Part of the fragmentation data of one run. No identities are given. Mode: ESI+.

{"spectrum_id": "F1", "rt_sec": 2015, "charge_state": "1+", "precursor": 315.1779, "mzs": [69.0202, 227.9611, 232.9050, 265.9576, 274.0951, 290.7299, 315.1779], "intensities": [31, 34, 36, 35, 38, 39, 999]}

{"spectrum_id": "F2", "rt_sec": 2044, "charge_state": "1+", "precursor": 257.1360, "mzs": [98.0413, 219.2393, 257.1362], "intensities": [51, 63, 999]}

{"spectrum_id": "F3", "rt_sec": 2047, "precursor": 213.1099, "mzs": [63.9226, 103.9682, 107.8548, 132.0995, 213.1100], "intensities": [73, 109, 80, 94, 999]}

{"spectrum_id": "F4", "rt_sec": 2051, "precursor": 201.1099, "mzs": [61.9161, 66.9715, 68.9137, 117.9162, 123.0805, 123.1167, 134.8482, 151.0753, 168.1005, 201.1103], "intensities": [45, 41, 43, 49, 58, 104, 51, 62, 63, 999]}

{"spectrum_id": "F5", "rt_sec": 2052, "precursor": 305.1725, "mzs": [97.9664, 138.8768, 165.8226, 263.0281, 305.1731], "intensities": [57, 65, 60, 68, 999]}

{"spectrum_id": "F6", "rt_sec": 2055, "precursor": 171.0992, "mzs": [57.0033, 83.0856, 89.0710, 93.0701, 95.0492, 107.0855, 111.0808, 135.1168, 153.0911, 153.1274, 154.0862, 171.0994], "intensities": [34, 61, 69, 49, 43, 46, 59, 52, 59, 49, 95, 999]}

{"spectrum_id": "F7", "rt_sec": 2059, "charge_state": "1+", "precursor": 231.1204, "mzs": [67.9491, 121.1015, 139.1119, 150.1237, 167.0703, 168.9083, 217.1440, 217.9355, 217.9466, 231.1206], "intensities": [55, 116, 139, 70, 73, 70, 191, 127, 147, 999]}

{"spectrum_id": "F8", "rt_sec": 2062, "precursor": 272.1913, "mzs": [53.9623, 110.8914, 110.9254, 126.9886, 166.8766, 218.2192, 249.8896, 272.1915], "intensities": [38, 47, 52, 47, 45, 56, 47, 999]}

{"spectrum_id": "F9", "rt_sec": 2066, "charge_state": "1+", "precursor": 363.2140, "mzs": [53.0481, 64.0535, 111.0064, 136.1743, 148.8681, 279.0121, 331.6997, 342.1591, 363.2144], "intensities": [50, 56, 73, 59, 62, 65, 56, 59, 999]}

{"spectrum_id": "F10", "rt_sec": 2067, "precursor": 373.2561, "mzs": [91.0574, 93.1206, 106.9444, 222.9569, 229.9827, 251.7701, 304.7015, 373.2555], "intensities": [241, 134, 122, 139, 144, 132, 179, 999]}

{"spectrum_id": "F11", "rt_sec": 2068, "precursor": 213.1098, "mzs": [56.9539, 88.1080, 111.0692, 213.1099], "intensities": [54, 54, 72, 999]}

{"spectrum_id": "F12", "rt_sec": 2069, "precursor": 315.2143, "mzs": [158.9866, 229.8794, 271.1286, 286.1290, 290.1339, 304.1615, 310.6785, 315.2129], "intensities": [57, 69, 64, 69, 60, 116, 60, 999]}

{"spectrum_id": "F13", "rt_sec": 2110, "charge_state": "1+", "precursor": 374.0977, "mzs": [73.0470, 91.0575, 92.0571, 92.0607, 93.0543, 94.0579, 102.9452, 211.2529, 214.9722, 241.8165, 270.9760, 285.0102, 286.0102, 287.0068, 288.0073, 302.0598, 304.0209, 305.0178, 306.0179, 356.0710, 357.0664, 358.0684], "intensities": [129, 866, 260, 103, 270, 71, 68, 53, 57, 52, 104, 71, 362, 300, 588, 82, 73, 82, 152, 223, 61, 999]}

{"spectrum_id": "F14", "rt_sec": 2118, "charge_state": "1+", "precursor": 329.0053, "mzs": [61.0586, 83.9620, 98.9843, 106.0646, 109.9137, 116.9948, 125.9814, 174.9925, 176.9896, 193.1145, 252.1268, 252.2117, 266.8538, 307.9131, 318.6842], "intensities": [41, 36, 999, 38, 39, 86, 37, 248, 108, 37, 43, 40, 47, 41, 36]}

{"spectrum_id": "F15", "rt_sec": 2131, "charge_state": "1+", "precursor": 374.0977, "mzs": [73.0470, 91.0575, 92.0571, 92.0606, 93.0370, 93.0544, 168.0562, 269.9794, 271.9760, 285.0099, 286.0096, 287.0069, 288.0064, 293.0451, 302.0594, 304.0216, 305.0171, 306.0193, 335.3132, 356.0706, 357.0671, 358.0683], "intensities": [107, 999, 255, 91, 51, 195, 42, 43, 48, 98, 306, 290, 530, 49, 94, 101, 83, 83, 44, 164, 48, 937]}

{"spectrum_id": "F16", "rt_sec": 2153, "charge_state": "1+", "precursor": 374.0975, "mzs": [55.0754, 73.0470, 91.0575, 92.0571, 92.0608, 93.0543, 118.8405, 123.0056, 270.9756, 271.9760, 285.0107, 286.0103, 287.0066, 288.0070, 302.0593, 304.0207, 305.0182, 306.0182, 329.9005, 341.2254, 356.0706, 358.0681], "intensities": [29, 90, 939, 215, 130, 158, 32, 36, 43, 33, 89, 251, 323, 510, 67, 58, 111, 134, 32, 34, 168, 999]}

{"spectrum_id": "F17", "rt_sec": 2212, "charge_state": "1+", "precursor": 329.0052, "mzs": [75.0130, 77.8982, 98.9842, 116.9949, 135.9309, 174.9925, 176.9892, 212.9259, 215.2631, 216.9203, 251.0007, 252.9977, 286.0525], "intensities": [37, 34, 999, 67, 35, 224, 136, 41, 41, 95, 39, 39, 35]}

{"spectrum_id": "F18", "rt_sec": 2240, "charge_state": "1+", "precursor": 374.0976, "mzs": [73.0469, 81.9120, 91.0575, 92.0570, 92.0608, 93.0543, 93.9223, 109.0681, 269.9789, 270.9755, 271.9760, 285.0096, 286.0097, 287.0066, 288.0067, 302.0608, 304.0214, 305.0179, 306.0176, 356.0706, 357.0687, 358.0682], "intensities": [128, 36, 971, 213, 131, 267, 37, 41, 43, 50, 60, 115, 306, 363, 493, 121, 78, 116, 134, 244, 46, 999]}

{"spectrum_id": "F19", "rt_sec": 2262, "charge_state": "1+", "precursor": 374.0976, "mzs": [73.0470, 91.0575, 92.0571, 92.0607, 93.0543, 270.9755, 271.9760, 285.0098, 286.0098, 287.0067, 288.0070, 301.0584, 302.0597, 303.0213, 304.0208, 305.0176, 306.0186, 337.7430, 342.0397, 356.0696, 357.0682, 358.0680], "intensities": [129, 923, 249, 93, 238, 54, 78, 83, 258, 367, 477, 47, 62, 48, 59, 108, 151, 42, 38, 225, 36, 999]}

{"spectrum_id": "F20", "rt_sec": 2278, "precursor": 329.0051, "mzs": [53.9370, 81.9321, 98.9842, 166.9790, 174.9924, 176.9895, 194.8387, 223.9463, 252.9972, 310.9751], "intensities": [31, 35, 999, 34, 230, 136, 35, 37, 41, 30]}

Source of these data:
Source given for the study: environmental samples
Study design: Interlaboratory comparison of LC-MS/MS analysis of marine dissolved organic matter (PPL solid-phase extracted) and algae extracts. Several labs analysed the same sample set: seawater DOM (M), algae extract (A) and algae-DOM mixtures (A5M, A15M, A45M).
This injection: method: laboratory 24; material: algae extract 45% in marine DOM; extract: PPL solid-phase extraction
Project: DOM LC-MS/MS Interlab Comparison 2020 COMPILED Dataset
